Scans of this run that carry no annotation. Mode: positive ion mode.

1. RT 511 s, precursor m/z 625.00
peak	Ion m/z	I(rel)
1	105.0704	3
2	175.1130	6
3	203.1067	10
4	210.0869	4
5	227.1069	5
6	269.1934	4
7	305.1098	3
8	311.1284	6
9	328.3004	4
10	335.1626	7
11	423.1996	100
12	423.4077	3
13	424.2029	21
14	425.2107	7
15	429.1891	30
16	430.1941	6
17	621.4192	36
18	622.4226	11

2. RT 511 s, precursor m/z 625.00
peak	Ion m/z	I(rel)
1	105.0703	3
2	147.1172	3
3	175.1126	6
4	203.1070	11
5	210.0874	5
6	227.1076	4
7	263.1281	3
8	277.1456	3
9	305.1097	4
10	311.1283	7
11	328.3007	4
12	335.1624	6
13	423.1996	100
14	423.4081	3
15	424.2031	20
16	425.2108	7
17	429.1892	17
18	430.1942	3
19	621.4190	34
20	622.4222	11

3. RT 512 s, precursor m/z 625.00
peak	Ion m/z	I(rel)
1	105.0701	4
2	119.0859	3
3	147.1174	4
4	175.1126	6
5	203.1067	10
6	210.0872	5
7	227.1063	4
8	269.1939	3
9	277.1454	3
10	279.0936	3
11	282.2228	3
12	305.1103	5
13	311.1280	9
14	328.3003	5
15	335.1626	6
16	423.1994	100
17	424.2027	20
18	425.2119	9
19	429.1893	11
20	599.2667	3
21	621.4186	40
22	622.4227	12

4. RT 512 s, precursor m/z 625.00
peak	Ion m/z	I(rel)
1	84.9605	3
2	105.0703	6
3	119.0863	4
4	133.0871	3
5	147.1172	3
6	175.1123	5
7	201.0470	5
8	203.1068	10
9	210.0876	6
10	227.1064	4
11	263.1295	4
12	269.1941	4
13	279.0944	5
14	282.2220	4
15	305.1094	7
16	311.1275	11
17	316.3006	4
18	328.2999	7
19	335.1628	6
20	423.1992	100
21	424.2025	20
22	425.2118	10
23	429.1891	9
24	469.3143	4
25	513.3342	5
26	599.2637	4
27	621.4183	51
28	622.4221	17

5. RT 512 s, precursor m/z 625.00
peak	Ion m/z	I(rel)
1	84.9602	6
2	105.0699	7
3	175.1120	5
4	200.2016	22
5	201.0474	8
6	203.1068	9
7	210.0873	5
8	211.1114	5
9	269.1944	6
10	279.0957	8
11	282.2219	7
12	299.2016	5
13	305.1102	10
14	311.1274	16
15	314.2848	6
16	316.3008	5
17	328.3007	11
18	335.1615	5
19	423.1997	100
20	424.2026	21
21	425.2134	14
22	429.1908	12
23	469.3134	8
24	513.3373	8
25	531.3271	5
26	599.2643	6
27	621.4188	77
28	622.4221	23

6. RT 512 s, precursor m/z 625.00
peak	Ion m/z	I(rel)
1	84.9602	6
2	88.0761	12
3	102.0920	12
4	105.0700	8
5	200.2015	100
6	201.0466	9
7	201.2047	14
8	203.1077	6
9	211.1109	6
10	269.1945	6
11	279.0936	11
12	282.2221	9
13	299.2004	6
14	305.1101	9
15	311.1271	17
16	314.2850	7
17	316.2993	6
18	328.3003	12
19	423.1993	62
20	424.2032	12
21	425.2133	12
22	429.1891	21
23	469.3133	12
24	513.3367	9
25	599.2657	6
26	621.4183	80
27	622.4213	23
28	623.4241	5

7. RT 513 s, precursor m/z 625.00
peak	Ion m/z	I(rel)
1	88.0761	15
2	102.0919	13
3	105.0705	3
4	116.1078	4
5	200.2017	100
6	201.0470	3
7	201.2047	15
8	279.0940	3
9	282.2214	3
10	311.1271	5
11	328.3001	4
12	423.2000	12
13	425.2159	4
14	429.1892	17
15	430.1929	4
16	469.3142	5
17	481.2450	3
18	513.3382	3
19	621.4186	29
20	622.4222	9

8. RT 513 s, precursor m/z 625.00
peak	Ion m/z	I(rel)
1	88.0761	20
2	102.0917	17
3	116.1073	7
4	200.2021	100
5	201.2049	21
6	423.2001	5
7	429.1887	21
8	430.1925	5
9	621.4186	17
10	622.4221	5

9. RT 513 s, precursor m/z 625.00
peak	Ion m/z	I(rel)
1	88.0761	19
2	102.0918	16
3	116.1073	6
4	200.2016	100
5	201.2056	11
6	219.1744	4
7	429.1891	19
8	430.1925	4
9	621.4188	9

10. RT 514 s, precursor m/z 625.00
peak	Ion m/z	I(rel)
1	88.0761	17
2	102.0918	15
3	116.1073	5
4	200.2011	100
5	201.2056	12
6	219.1747	5
7	423.1991	3
8	429.1888	16
9	430.1920	3
10	621.4187	6

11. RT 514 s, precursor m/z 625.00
peak	Ion m/z	I(rel)
1	88.0760	16
2	102.0918	13
3	116.1073	5
4	200.2014	100
5	201.2051	13
6	219.1747	5
7	423.1996	4
8	429.1890	14
9	430.1928	3
10	621.4188	5

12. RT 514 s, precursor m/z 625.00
peak	Ion m/z	I(rel)
1	88.0760	15
2	102.0917	13
3	116.1072	5
4	200.2018	100
5	201.2049	12
6	219.1747	5
7	330.3365	4
8	423.1994	6
9	429.1889	13
10	621.4183	4

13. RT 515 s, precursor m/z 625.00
peak	Ion m/z	I(rel)
1	88.0760	14
2	102.0917	12
3	116.1074	4
4	200.2014	100
5	201.2045	14
6	219.1746	4
7	330.3367	6
8	423.1992	9
9	429.1887	11
10	621.4183	4

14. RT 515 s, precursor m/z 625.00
peak	Ion m/z	I(rel)
1	74.0601	3
2	88.0761	26
3	102.0917	22
4	116.1074	8
5	130.1230	3
6	200.2026	100
7	201.2047	24
8	219.1745	5
9	284.1538	3
10	330.3368	15
11	331.3401	3
12	339.1935	7
13	423.1992	22
14	424.2025	5
15	425.2127	3
16	429.1888	19
17	430.1924	4
18	509.2366	5
19	621.4188	7

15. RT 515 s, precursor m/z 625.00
peak	Ion m/z	I(rel)
1	88.0761	20
2	102.0919	17
3	116.1074	7
4	200.2025	100
5	201.2051	20
6	330.3373	16
7	339.1937	11
8	423.1999	27
9	424.2032	5
10	425.2141	4
11	429.1894	17
12	430.1935	4
13	509.2369	7
14	621.4196	8

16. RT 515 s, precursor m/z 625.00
peak	Ion m/z	I(rel)
1	88.0761	17
2	102.0918	14
3	105.0701	3
4	116.1074	5
5	200.2018	100
6	201.2049	16
7	211.1111	3
8	328.3008	3
9	330.3366	15
10	339.1937	17
11	340.1971	3
12	423.1999	29
13	424.2033	6
14	425.2136	6
15	429.1893	18
16	430.1925	4
17	509.2370	10
18	513.3396	5
19	621.4185	10

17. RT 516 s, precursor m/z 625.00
peak	Ion m/z	I(rel)
1	88.0762	14
2	102.0916	11
3	105.0702	7
4	116.1078	4
5	200.2011	100
6	201.0470	5
7	201.2049	13
8	211.1116	6
9	271.2062	6
10	279.0945	4
11	299.2008	5
12	328.3000	5
13	330.3354	16
14	339.1930	31
15	340.1964	6
16	343.1323	4
17	423.1991	33
18	424.2029	6
19	425.2144	10
20	429.1883	30
21	430.1917	6
22	496.2639	8
23	509.2368	20
24	510.2407	4
25	513.3388	9
26	525.2672	5
27	621.4172	15
28	622.4221	5

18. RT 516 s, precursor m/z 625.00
peak	Ion m/z	I(rel)
1	88.0761	12
2	102.0916	10
3	105.0704	17
4	133.0873	9
5	200.2012	100
6	201.0468	11
7	201.2045	13
8	211.1118	14
9	271.2061	14
10	279.0939	11
11	299.2004	13
12	328.3002	13
13	330.3336	21
14	339.1932	62
15	340.1967	12
16	343.1318	15
17	423.1990	40
18	425.2144	22
19	429.1887	80
20	430.1931	18
21	496.2646	20
22	496.7662	11
23	509.2366	45
24	510.2402	11
25	513.3396	22
26	525.2657	19
27	557.3649	10
28	621.4179	34

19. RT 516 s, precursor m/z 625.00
peak	Ion m/z	I(rel)
1	105.0701	15
2	200.2013	43
3	201.0473	9
4	211.1123	15
5	271.2057	10
6	279.0950	9
7	286.3118	9
8	299.2010	13
9	316.3016	8
10	328.3005	13
11	330.3320	10
12	337.1153	12
13	339.1935	46
14	343.1319	21
15	423.1998	21
16	425.2151	20
17	429.1888	100
18	430.1934	21
19	496.2642	19
20	496.7661	9
21	509.2368	41
22	510.2406	9
23	513.3395	16
24	525.2670	23
25	525.7690	10
26	557.3661	10
27	621.4181	29
28	622.4211	8

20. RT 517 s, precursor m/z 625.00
peak	Ion m/z	I(rel)
1	105.0702	12
2	133.0886	7
3	200.2019	18
4	201.0471	10
5	211.1121	13
6	279.0942	10
7	282.2221	7
8	286.3114	8
9	299.2009	12
10	316.3011	7
11	328.2998	11
12	337.1145	13
13	339.1935	26
14	343.1319	25
15	423.2006	9
16	425.2166	15
17	429.1888	100
18	430.1957	24
19	481.2815	7
20	496.2654	12
21	509.2366	29
22	510.2419	7
23	513.3371	9
24	518.2778	9
25	525.2674	17
26	525.7695	7
27	557.3667	8
28	621.4181	22

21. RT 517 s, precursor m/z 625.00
peak	Ion m/z	I(rel)
1	84.9604	7
2	105.0701	15
3	133.0874	7
4	200.2017	11
5	201.0467	10
6	211.1118	17
7	279.0942	9
8	282.2220	8
9	286.3109	7
10	299.2010	15
11	316.3008	7
12	328.3008	11
13	330.3176	6
14	337.1152	16
15	339.1931	14
16	343.1323	30
17	378.1419	7
18	425.2154	15
19	429.1891	100
20	430.1975	26
21	496.2644	7
22	509.2372	23
23	518.2773	16
24	518.7786	8
25	525.2676	14
26	547.2810	8
27	557.3658	6
28	621.4175	19

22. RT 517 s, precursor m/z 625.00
peak	Ion m/z	I(rel)
1	84.9597	7
2	105.0700	17
3	200.2013	10
4	201.0466	10
5	211.1119	24
6	250.2170	8
7	279.0945	11
8	282.2222	9
9	299.2007	21
10	316.3004	8
11	328.2995	11
12	337.1150	19
13	339.1928	8
14	343.1324	36
15	378.1414	9
16	423.2030	7
17	425.2152	17
18	429.1890	100
19	430.1919	13
20	430.2105	15
21	430.7263	7
22	509.2376	20
23	518.2776	25
24	518.7789	13
25	525.2699	10
26	547.2804	15
27	547.7819	7
28	621.4178	17

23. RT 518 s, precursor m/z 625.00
peak	Ion m/z	I(rel)
1	84.9599	10
2	105.0700	24
3	133.0867	9
4	200.2013	11
5	201.0468	14
6	211.1116	39
7	250.2175	10
8	279.0948	16
9	280.2050	10
10	282.2205	11
11	299.2011	32
12	323.1609	13
13	328.3000	16
14	337.1147	25
15	343.1315	45
16	378.1415	10
17	423.2009	11
18	425.2151	24
19	429.1885	100
20	430.2046	23
21	430.2260	13
22	430.7272	10
23	509.2375	24
24	518.2766	34
25	518.7785	16
26	547.2808	26
27	547.7808	13
28	621.4182	19

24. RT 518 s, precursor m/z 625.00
peak	Ion m/z	I(rel)
1	84.9602	14
2	105.0702	35
3	201.0471	21
4	211.1118	71
5	213.1277	15
6	250.2172	14
7	262.2174	14
8	279.0939	21
9	280.2064	16
10	282.2220	18
11	299.2009	62
12	323.1624	48
13	328.2998	22
14	337.1151	38
15	343.1320	66
16	378.1414	15
17	423.1994	26
18	425.2149	43
19	429.1891	100
20	430.2176	35
21	509.2368	35
22	518.2778	44
23	518.7794	23
24	540.2904	18
25	547.2817	44
26	547.7818	20
27	557.3656	17
28	621.4170	26

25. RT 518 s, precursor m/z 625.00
peak	Ion m/z	I(rel)
1	105.0701	35
2	189.0911	21
3	201.0474	24
4	211.1118	91
5	213.1282	18
6	265.1599	23
7	279.0940	19
8	280.2061	18
9	282.2216	18
10	283.1716	21
11	299.2009	81
12	323.1622	100
13	324.1656	19
14	328.3002	23
15	337.1152	38
16	343.1317	71
17	423.1990	40
18	425.2148	47
19	429.1886	72
20	430.2215	20
21	452.2393	19
22	509.2378	42
23	518.2776	30
24	540.2900	34
25	540.7915	17
26	547.2805	36
27	557.3661	27
28	621.4170	23

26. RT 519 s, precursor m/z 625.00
peak	Ion m/z	I(rel)
1	105.0701	20
2	189.0909	21
3	201.0470	11
4	211.1120	55
5	213.1278	12
6	227.1071	13
7	265.1605	19
8	279.0939	11
9	283.1704	20
10	299.2008	51
11	301.1809	11
12	323.1622	100
13	324.1660	18
14	328.3001	12
15	337.1150	21
16	343.1319	39
17	423.1999	32
18	425.2147	28
19	429.1890	35
20	452.2378	18
21	509.2357	26
22	511.2522	15
23	540.2902	27
24	540.7920	15
25	547.2807	13
26	557.3654	18
27	569.2946	14
28	621.4156	11

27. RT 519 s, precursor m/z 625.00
peak	Ion m/z	I(rel)
1	105.0703	16
2	189.0912	20
3	211.1120	38
4	213.1272	8
5	227.1076	13
6	265.1600	19
7	279.0942	9
8	283.1708	21
9	299.2013	37
10	301.1815	12
11	323.1624	100
12	324.1661	18
13	328.3008	9
14	337.1155	14
15	343.1321	28
16	357.1685	9
17	359.2411	10
18	423.2003	26
19	425.2152	17
20	429.1895	28
21	452.2381	19
22	452.7410	9
23	509.2372	19
24	511.2522	22
25	540.2906	24
26	540.7919	12
27	557.3661	14
28	569.2947	14

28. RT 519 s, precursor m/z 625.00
peak	Ion m/z	I(rel)
1	84.9599	13
2	105.0703	18
3	189.0917	20
4	201.0471	7
5	211.1127	27
6	227.1078	12
7	265.1600	17
8	283.1710	20
9	299.2017	26
10	301.1808	12
11	323.1631	100
12	324.1659	18
13	337.1161	10
14	343.1328	20
15	357.1690	11
16	359.2406	8
17	423.2006	23
18	425.2162	13
19	429.1902	28
20	452.2400	22
21	452.7405	10
22	509.2394	12
23	511.2538	29
24	512.2575	7
25	540.2921	17
26	540.7929	9
27	557.3685	11
28	569.2960	13

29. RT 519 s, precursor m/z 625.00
peak	Ion m/z	I(rel)
1	105.0702	13
2	189.0910	20
3	211.1121	22
4	227.1078	13
5	265.1599	18
6	282.2225	8
7	283.1701	20
8	299.2013	20
9	301.1812	11
10	323.1624	100
11	324.1659	19
12	337.1146	11
13	343.1322	22
14	357.1684	12
15	359.2398	9
16	423.2002	24
17	425.2142	11
18	429.1893	34
19	430.1933	8
20	452.2388	20
21	452.7414	10
22	509.2377	11
23	511.2523	54
24	512.2559	13
25	540.2916	14
26	557.3661	10
27	569.2954	12
28	601.3928	7

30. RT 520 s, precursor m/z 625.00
peak	Ion m/z	I(rel)
1	105.0703	14
2	189.0908	19
3	211.1122	16
4	227.1079	13
5	265.1597	17
6	282.2219	9
7	283.1706	20
8	299.2012	18
9	301.1798	11
10	323.1621	100
11	324.1651	18
12	337.1151	13
13	343.1318	27
14	357.1675	13
15	423.1990	29
16	425.2139	12
17	429.1888	43
18	430.1928	9
19	452.2387	16
20	452.7407	8
21	509.2391	9
22	511.2520	87
23	512.2556	21
24	540.2896	9
25	557.3648	9
26	562.3032	15
27	569.2961	11
28	601.3920	9

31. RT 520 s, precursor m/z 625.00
peak	Ion m/z	I(rel)
1	105.0701	14
2	144.1392	9
3	189.0909	13
4	211.1127	11
5	227.1071	8
6	265.1598	13
7	279.0952	8
8	282.2220	10
9	283.1700	13
10	299.2028	10
11	323.1215	8
12	323.1616	64
13	324.1667	13
14	328.3007	8
15	337.1154	11
16	343.1321	26
17	357.1684	9
18	423.1999	30
19	425.2146	11
20	429.1892	38
21	452.2397	9
22	474.2506	15
23	511.2521	100
24	512.2561	25
25	562.3028	18
26	562.8052	10
27	591.3060	8
28	619.4018	8

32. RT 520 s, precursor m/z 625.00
peak	Ion m/z	I(rel)
1	105.0703	13
2	144.1386	8
3	189.0908	9
4	201.0474	7
5	211.1116	6
6	265.1610	7
7	279.0944	7
8	282.2216	9
9	283.1702	7
10	323.1216	8
11	323.1612	36
12	324.1661	6
13	328.3001	7
14	337.1147	10
15	342.3165	5
16	343.1319	24
17	423.1995	27
18	425.2142	9
19	429.1893	25
20	474.2511	24
21	474.7529	11
22	511.2519	100
23	512.2557	25
24	562.3032	17
25	562.8053	9
26	591.3084	10
27	601.3912	6
28	619.4019	7

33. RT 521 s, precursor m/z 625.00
peak	Ion m/z	I(rel)
1	105.0701	13
2	144.1388	6
3	189.0909	5
4	201.0470	7
5	279.0934	6
6	282.2220	9
7	305.1744	5
8	323.1227	7
9	323.1620	16
10	328.3006	7
11	337.1155	10
12	343.1318	20
13	365.1966	5
14	423.1996	25
15	425.2139	8
16	429.1891	17
17	474.2505	28
18	474.7526	13
19	475.2542	5
20	509.2377	5
21	511.2520	100
22	512.2555	24
23	513.2601	5
24	562.3036	13
25	562.8056	8
26	584.3168	7
27	591.3067	8
28	619.4034	7

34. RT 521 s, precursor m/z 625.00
peak	Ion m/z	I(rel)
1	105.0701	12
2	201.0462	6
3	262.2177	5
4	279.0936	6
5	282.2224	9
6	305.1747	4
7	323.1242	4
8	323.1620	8
9	328.3003	6
10	337.1150	9
11	343.1317	17
12	365.1969	6
13	423.1993	23
14	425.2145	8
15	429.1888	11
16	474.2514	29
17	474.7540	14
18	496.2661	5
19	511.2518	100
20	512.2554	24
21	513.2590	5
22	562.3038	8
23	584.3155	11
24	584.8176	6
25	591.3073	7
26	601.3924	6
27	613.3242	4
28	619.4019	7

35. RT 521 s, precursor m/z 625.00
peak	Ion m/z	I(rel)
1	105.0704	13
2	201.0476	6
3	262.2176	5
4	279.0932	6
5	282.2218	9
6	328.3005	6
7	337.1145	8
8	342.3156	4
9	343.1322	14
10	365.1982	6
11	423.1993	18
12	425.2145	8
13	429.1888	7
14	474.2508	22
15	474.7524	11
16	475.2561	5
17	496.2651	11
18	496.7658	5
19	511.2517	100
20	512.2554	24
21	513.2590	5
22	562.3040	5
23	584.3168	15
24	584.8175	9
25	591.3079	5
26	601.3916	7
27	613.3243	7
28	619.4031	7

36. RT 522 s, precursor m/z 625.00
peak	Ion m/z	I(rel)
1	105.0700	12
2	201.0467	6
3	250.2177	5
4	262.2173	4
5	279.0941	6
6	282.2217	8
7	305.1750	4
8	328.3004	6
9	337.1154	8
10	343.1320	11
11	365.1964	5
12	423.1993	14
13	425.2150	8
14	429.1898	6
15	474.2512	15
16	474.7539	8
17	496.2646	22
18	496.7659	11
19	497.2700	4
20	511.2517	100
21	512.2553	24
22	513.2582	4
23	584.3163	16
24	584.8181	9
25	585.3195	4
26	601.3918	8
27	613.3235	9
28	619.4025	6

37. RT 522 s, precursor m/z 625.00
peak	Ion m/z	I(rel)
1	105.0703	14
2	133.0893	5
3	201.0470	6
4	262.2177	5
5	279.0938	5
6	282.2213	10
7	298.3487	6
8	328.3002	6
9	337.1153	6
10	343.1317	10
11	365.1968	5
12	423.1996	11
13	425.2159	8
14	429.1887	6
15	474.2517	9
16	493.2610	5
17	496.2648	38
18	496.7659	20
19	497.2688	7
20	511.2518	100
21	512.2555	26
22	513.2601	6
23	584.3166	15
24	584.8180	8
25	601.3914	9
26	606.3305	8
27	613.3237	10
28	619.4031	7

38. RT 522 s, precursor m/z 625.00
peak	Ion m/z	I(rel)
1	84.9602	5
2	105.0702	15
3	133.0872	5
4	201.0470	7
5	250.2165	5
6	262.2171	6
7	279.0939	6
8	282.2209	10
9	298.3474	10
10	299.2161	7
11	328.3008	8
12	343.1320	9
13	423.2003	8
14	425.2163	6
15	429.1891	7
16	496.2648	51
17	496.7660	26
18	497.2672	9
19	511.2520	100
20	512.2554	24
21	513.2589	5
22	584.3167	11
23	584.8188	6
24	601.3912	11
25	606.3295	13
26	606.8317	7
27	613.3232	9
28	619.4027	7

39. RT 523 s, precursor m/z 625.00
peak	Ion m/z	I(rel)
1	105.0700	14
2	133.0878	5
3	201.0471	7
4	262.2175	6
5	279.0950	7
6	282.2218	10
7	298.3482	13
8	299.2170	7
9	328.3014	7
10	343.1323	7
11	423.2006	8
12	425.2169	5
13	429.1897	8
14	493.2610	5
15	496.2647	48
16	496.7669	25
17	497.2679	8
18	511.2520	100
19	512.2556	25
20	513.2597	5
21	518.2780	10
22	584.3172	5
23	601.3915	10
24	606.3301	17
25	606.8317	10
26	607.3353	6
27	613.3259	7
28	619.4013	6

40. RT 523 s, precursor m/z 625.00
peak	Ion m/z	I(rel)
1	105.0701	13
2	201.0469	6
3	215.1073	6
4	250.2168	5
5	262.2171	6
6	279.0941	6
7	282.2218	10
8	298.3477	11
9	299.2165	6
10	328.3011	6
11	342.3166	6
12	409.1639	5
13	423.2007	8
14	429.1894	8
15	496.2650	35
16	496.7657	18
17	497.2675	6
18	511.2519	100
19	512.2558	23
20	513.2590	5
21	518.2780	21
22	518.7794	11
23	519.2823	5
24	601.3922	8
25	606.3304	18
26	606.8323	10
27	607.3340	5
28	619.4014	5

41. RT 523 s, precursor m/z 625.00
peak	Ion m/z	I(rel)
1	84.9600	5
2	105.0703	12
3	133.0875	5
4	201.0476	6
5	215.1066	13
6	250.2177	5
7	262.2177	5
8	279.0946	5
9	282.2223	10
10	298.3476	8
11	299.2173	5
12	328.3012	6
13	334.1549	13
14	342.3158	6
15	365.1966	5
16	423.1994	9
17	429.1902	7
18	496.2651	21
19	496.7666	10
20	509.2403	6
21	511.2524	100
22	512.2553	24
23	513.2592	5
24	518.2778	36
25	518.7789	17
26	519.2830	8
27	606.3296	13
28	606.8315	8

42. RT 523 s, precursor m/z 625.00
peak	Ion m/z	I(rel)
1	105.0704	13
2	133.0876	5
3	201.0478	6
4	214.0998	7
5	215.1072	25
6	250.2168	5
7	262.2177	5
8	279.0947	6
9	282.2218	10
10	328.3006	6
11	333.1473	5
12	334.1548	24
13	335.1594	6
14	342.3163	8
15	423.1995	10
16	429.1890	6
17	461.0599	8
18	496.2657	11
19	496.7661	5
20	509.2378	8
21	511.2521	100
22	512.2561	25
23	513.2603	5
24	518.2772	48
25	518.7795	27
26	519.2818	9
27	606.3303	9
28	606.8322	5

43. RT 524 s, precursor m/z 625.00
peak	Ion m/z	I(rel)
1	105.0702	14
2	200.0839	6
3	201.0479	6
4	214.0993	10
5	215.1071	38
6	216.1100	5
7	250.2180	6
8	262.2171	6
9	279.0940	7
10	282.2219	9
11	304.3016	6
12	328.3004	6
13	333.1491	9
14	334.1545	38
15	335.1589	9
16	342.3162	10
17	423.2002	11
18	461.0599	14
19	496.2653	5
20	509.2380	11
21	511.2522	100
22	512.2563	24
23	513.2583	5
24	518.2779	57
25	518.7798	31
26	519.2806	11
27	540.2902	7
28	606.3282	5

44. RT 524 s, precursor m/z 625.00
peak	Ion m/z	I(rel)
1	105.0704	16
2	200.0840	8
3	201.0473	7
4	214.0996	15
5	215.1070	56
6	216.1110	8
7	249.0898	6
8	250.2172	7
9	262.2174	7
10	279.0935	7
11	282.2222	12
12	304.2999	9
13	328.3009	8
14	333.1481	12
15	334.1544	56
16	335.1590	14
17	342.3163	13
18	413.1957	7
19	423.2000	11
20	461.0591	21
21	509.2373	14
22	511.2521	100
23	512.2556	24
24	518.2774	61
25	518.7791	32
26	519.2807	12
27	540.2906	20
28	540.7925	11

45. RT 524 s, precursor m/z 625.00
peak	Ion m/z	I(rel)
1	105.0704	19
2	200.0843	10
3	201.0469	9
4	214.0997	19
5	215.1071	72
6	216.1103	10
7	250.1597	8
8	262.2173	10
9	279.0947	9
10	282.2214	14
11	304.3003	13
12	328.2998	10
13	333.1475	16
14	334.1545	74
15	335.1580	16
16	342.3160	15
17	423.2009	11
18	461.0594	28
19	495.2951	8
20	509.2377	19
21	511.2520	100
22	512.2549	24
23	518.2781	57
24	518.7793	28
25	519.2818	11
26	540.2907	51
27	540.7925	29
28	541.2938	11

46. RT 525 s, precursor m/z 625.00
peak	Ion m/z	I(rel)
1	84.9602	9
2	105.0703	23
3	200.0840	10
4	201.0473	12
5	211.1124	10
6	214.0999	19
7	215.1071	71
8	250.1595	10
9	262.2176	12
10	279.0944	13
11	282.2221	16
12	304.3006	14
13	328.3009	11
14	333.1472	15
15	334.1548	71
16	335.1586	16
17	342.3159	18
18	423.2022	9
19	461.0584	25
20	495.2900	10
21	509.2376	24
22	511.2526	91
23	512.2558	22
24	518.2783	37
25	518.7783	18
26	540.2910	100
27	540.7930	57
28	541.2938	19

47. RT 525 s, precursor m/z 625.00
peak	Ion m/z	I(rel)
1	84.9597	8
2	105.0704	18
3	133.0865	9
4	201.0468	12
5	211.1129	9
6	214.1000	10
7	215.1068	40
8	250.1596	8
9	250.2176	9
10	262.2176	10
11	279.0945	12
12	282.2226	14
13	304.3019	8
14	328.2999	10
15	334.1551	39
16	335.1595	9
17	342.3165	12
18	461.0596	15
19	495.2941	12
20	509.2367	18
21	511.2525	67
22	512.2565	16
23	518.2778	16
24	537.2878	8
25	540.2912	100
26	540.7923	54
27	541.2931	18
28	562.3047	12

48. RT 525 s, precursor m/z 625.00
peak	Ion m/z	I(rel)
1	84.9602	8
2	105.0702	19
3	133.0874	8
4	187.1125	11
5	201.0470	10
6	211.1119	11
7	215.1074	24
8	250.1602	7
9	250.2178	9
10	262.2176	11
11	279.0940	12
12	282.2218	15
13	328.3002	10
14	334.1549	22
15	342.3161	11
16	423.2007	8
17	461.0596	7
18	495.2961	13
19	509.2370	17
20	511.2526	73
21	512.2567	18
22	537.2838	7
23	540.2905	100
24	540.7928	57
25	541.2940	18
26	562.3044	25
27	562.8050	13
28	563.3105	8

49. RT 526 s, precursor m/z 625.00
peak	Ion m/z	I(rel)
1	84.9601	9
2	105.0700	18
3	133.0869	9
4	187.1120	24
5	201.0465	11
6	211.1118	18
7	215.1066	11
8	250.2167	10
9	262.2175	13
10	279.0937	11
11	282.2222	17
12	315.1957	9
13	321.1828	11
14	328.2998	11
15	334.1548	10
16	342.3162	10
17	357.1682	9
18	423.2019	10
19	495.2964	12
20	509.2368	18
21	511.2524	100
22	512.2560	25
23	540.2908	81
24	540.7921	45
25	541.2917	15
26	562.3035	55
27	562.8051	30
28	563.3073	14

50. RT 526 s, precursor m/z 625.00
peak	Ion m/z	I(rel)
1	84.9602	9
2	105.0705	16
3	133.0868	8
4	187.1124	29
5	201.0474	12
6	211.1122	23
7	250.2184	9
8	262.2180	11
9	279.0943	11
10	282.2227	14
11	315.1959	11
12	321.1832	19
13	328.3014	10
14	342.3164	9
15	348.1947	8
16	357.1682	11
17	423.2008	8
18	479.2999	8
19	495.2953	11
20	509.2370	16
21	511.2528	100
22	512.2565	23
23	540.2911	40
24	540.7920	22
25	541.2932	10
26	562.3038	72
27	562.8052	42
28	563.3082	18

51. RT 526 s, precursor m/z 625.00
peak	Ion m/z	I(rel)
1	84.9605	8
2	105.0700	16
3	187.1122	32
4	201.0472	11
5	211.1123	35
6	250.2173	8
7	262.2173	12
8	269.1943	8
9	279.0940	11
10	282.2220	13
11	315.1961	12
12	321.1837	35
13	328.3012	9
14	342.3163	8
15	343.1322	13
16	357.1668	13
17	423.2007	8
18	479.2962	8
19	495.2919	10
20	509.2375	18
21	511.2525	100
22	512.2560	24
23	540.2905	21
24	540.7930	11
25	562.3036	92
26	562.8058	53
27	563.3080	22
28	584.3174	9

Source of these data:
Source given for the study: cover crops
Method: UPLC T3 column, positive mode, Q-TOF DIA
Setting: hydroponic
Material: root exudate
Study: CoverCrop RootExudates LCMS/MS DIA
